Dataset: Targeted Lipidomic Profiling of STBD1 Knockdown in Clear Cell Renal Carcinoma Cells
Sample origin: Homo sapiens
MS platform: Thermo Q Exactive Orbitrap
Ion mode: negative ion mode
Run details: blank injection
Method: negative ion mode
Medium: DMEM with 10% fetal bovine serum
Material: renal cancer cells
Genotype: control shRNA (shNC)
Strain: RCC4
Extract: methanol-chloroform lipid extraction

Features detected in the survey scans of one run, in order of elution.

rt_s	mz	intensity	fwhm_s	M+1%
111	674.4375	1.6e4	8	-
111	617.0401	1.6e4	6	-
111	281.2488	1.5e4	14	-
112	777.3529	1.1e5	11	34
112	625.3625	8.1e4	11	-
112	452.2787	6.2e4	11	25
112	845.3399	5.3e4	13	32
112	693.3488	5.3e4	10	29
112	721.3211	4.4e4	11	-
112	755.3551	4.2e4	13	58
112	771.3348	4.2e4	11	59
112	657.3516	3.8e4	11	-
112	288.2928	3.8e4	10	-
112	512.3630	3.4e4	10	-
112	761.3362	3.3e4	10	-
112	854.2887	3.3e4	10	59
112	328.0986	2.8e4	6	-
112	907.3099	2.7e4	8	-
112	767.3240	2.7e4	11	-
112	238.8916	2.6e4	47	-
112	506.3243	2.0e4	10	-
112	1365.9743	1.4e4	27	-
112	829.3268	1.4e4	11	-
112	281.2127	1.2e4	13	-
112	361.1637	1.2e4	14	-
114	718.3130	3.9e4	11	48
114	786.3003	3.8e4	10	64
114	680.4149	3.5e4	13	61
114	640.3715	3.5e4	11	-
114	215.8683	3.5e4	121	-
114	687.7735	3.1e4	6	-
114	383.1899	3.0e4	10	-
114	913.3274	2.7e4	14	-
114	645.3210	2.6e4	11	-
114	217.8654	2.3e4	47	-
114	390.2686	2.3e4	10	-
114	239.9493	2.3e4	22	-
114	210.9493	1.8e4	10	-
114	232.8155	1.6e4	6	-
114	271.1555	1.4e4	19	-
114	231.8712	1.2e4	21	-
116	506.2890	1.0e5	10	33
116	689.3009	5.4e4	8	-
116	1013.7295	4.5e4	6	-
116	585.2636	3.9e4	8	-
116	280.1517	2.7e4	8	-
116	222.7257	2.6e4	8	-
116	225.8970	2.3e4	16	-
116	543.2971	2.2e4	8	-
116	1768.7805	2.2e4	8	-
116	667.3045	1.9e4	13	-
116	568.3527	1.8e4	14	-
116	229.9205	1.8e4	110	-
116	569.2987	1.5e4	8	-
116	630.2605	1.2e4	8	-
117	621.3134	7.7e4	10	25
117	524.2999	6.0e4	11	38
117	757.2885	2.9e4	8	-
117	605.2966	2.1e4	6	-
117	546.2821	1.8e4	16	-
117	255.8224	1.6e4	77	-
117	683.2831	1.4e4	6	-
117	443.3019	1.1e4	15	-
117	637.2858	1.1e4	6	-
119	511.3045	1.9e4	12	-
119	368.3174	1.9e4	10	-
120	207.8365	2.8e4	83	-
120	671.2684	2.1e4	9	-
120	524.3360	1.6e4	13	-
120	341.2702	1.1e4	86	-
122	326.8887	1.6e4	22	-
122	582.3213	1.2e4	6	-
124	242.9060	1.1e4	21	-
124	357.9155	1.1e4	25	-
125	655.4229	1.6e4	11	-
125	314.2166	1.2e4	9	34
126	526.3523	6.9e4	10	29
126	504.2719	2.2e4	9	-
126	402.3018	1.7e4	9	-
126	554.3473	1.2e4	10	50
128	248.9623	4.0e4	66	-
131	217.9009	1.2e4	35	-
134	462.3001	7.3e4	10	26
134	438.3001	5.7e4	9	31
134	248.9840	2.2e4	110	-
135	552.3683	2.2e4	11	37
139	464.3158	1.5e4	9	26
143	358.2429	1.1e4	12	-
143	377.1434	1.1e4	10	-
149	272.2317	2.0e4	12	-
149	328.2321	1.4e4	11	-
150	339.2335	1.3e4	11	-
151	271.2283	9.8e4	14	-
152	636.3507	2.9e4	10	30
152	704.3379	1.3e4	11	-
153	508.3415	1.3e4	11	-
153	409.2732	1.6e4	8	-
154	523.3498	1.6e4	10	-
154	450.2998	1.2e4	15	-
154	594.3789	1.8e4	11	-
155	427.1589	2.7e4	8	34
157	419.3026	1.5e4	9	-
157	472.1568	1.3e4	8	37
159	356.1303	3.3e4	9	26
159	328.1355	2.5e4	9	-
159	346.1015	1.7e4	8	-
159	548.2978	1.6e4	11	47
159	616.2851	1.4e4	8	-
160	297.2440	6.0e4	19	21
160	372.1253	2.2e4	9	23
160	457.3181	1.2e4	30	-
164	462.2554	1.9e4	7	-
164	428.1878	1.5e4	22	-
164	506.3259	1.2e4	19	34
166	413.1954	2.0e4	10	-
166	445.1908	1.1e4	8	-
167	429.1957	1.0e5	10	31
167	403.2677	2.8e4	8	-
167	454.1356	2.1e4	11	35
167	427.2878	1.8e4	9	-
167	455.1924	1.6e4	10	46
167	354.1509	1.5e4	10	-
167	491.1561	1.0e4	10	-
169	667.5340	6.9e4	8	46
169	353.1432	5.6e4	11	-
169	429.2671	2.8e4	9	-
169	382.1461	2.1e4	10	33
169	492.1092	1.9e4	11	-
169	486.1935	1.8e4	7	42
169	398.1410	1.7e4	10	30
169	490.1122	1.7e4	12	-
169	666.5375	1.7e4	8	-
169	752.5118	1.4e4	8	-
169	735.5216	1.2e4	8	-
169	403.1591	1.1e4	10	-
169	381.2805	1.0e4	24	-
170	412.1929	5.5e4	11	-
177	429.1746	1.7e4	8	-
180	342.2476	6.1e4	12	30
182	398.1328	1.0e4	9	-
183	379.1588	8.4e4	9	26
183	424.1568	3.6e4	9	30
183	554.3835	2.9e4	13	26
185	408.1616	3.1e4	10	26
185	532.3031	1.5e4	10	-
186	600.2910	1.3e4	12	-
187	455.2511	1.1e4	8	-
190	341.1431	5.1e4	8	-
190	730.8135	1.0e4	16	-
191	1265.9831	1.1e4	73	-
192	466.3312	5.1e4	12	40
192	370.1459	1.9e4	8	-
192	342.1509	1.4e4	6	-
192	551.3299	1.3e4	9	50
193	386.1410	1.3e4	8	-
195	561.3590	1.2e4	9	-
195	675.3365	1.1e4	9	-
198	356.9141	1.1e4	23	-
200	604.3647	2.0e4	10	-
201	587.3745	4.3e4	11	32
201	701.3521	4.3e4	10	44
202	577.3455	5.9e4	10	31
202	541.3690	2.6e4	11	37
205	367.1586	1.5e4	8	-
207	481.3332	2.0e4	11	-
208	466.3083	6.3e4	13	-
211	533.2924	2.4e4	13	54
212	215.1652	1.7e4	102	-
212	499.3650	1.4e4	27	-
219	403.2647	2.7e4	11	35
219	356.2635	1.7e4	10	-
220	299.2596	4.7e4	16	18
223	248.9868	2.8e4	115	-
223	346.8724	1.6e4	3	-
228	441.2036	2.8e4	11	-
228	447.3334	1.7e4	10	-
228	437.3048	1.7e4	11	-
229	551.3809	1.6e4	10	-
231	524.8499	1.4e4	28	-
232	322.9141	4.7e4	30	-
232	458.8897	2.9e4	22	-
232	443.8659	2.6e4	20	-
232	433.8746	2.3e4	14	-
232	308.9164	1.9e4	11	-
232	708.8275	1.9e4	18	-
232	592.8383	1.9e4	14	-
232	390.8744	1.7e4	11	-
232	560.8852	1.7e4	25	-
232	454.8499	1.6e4	24	-
232	714.8436	1.5e4	23	-
232	429.8603	1.5e4	20	-
232	339.2333	1.5e4	24	-
232	275.8797	1.5e4	11	-
232	201.8588	1.4e4	19	-
232	399.8491	1.4e4	18	-
232	233.9306	1.4e4	18	-
234	473.2831	8.3e4	10	33
234	353.1641	7.1e4	11	18
234	371.1534	6.4e4	10	22
234	439.8889	4.8e4	24	-
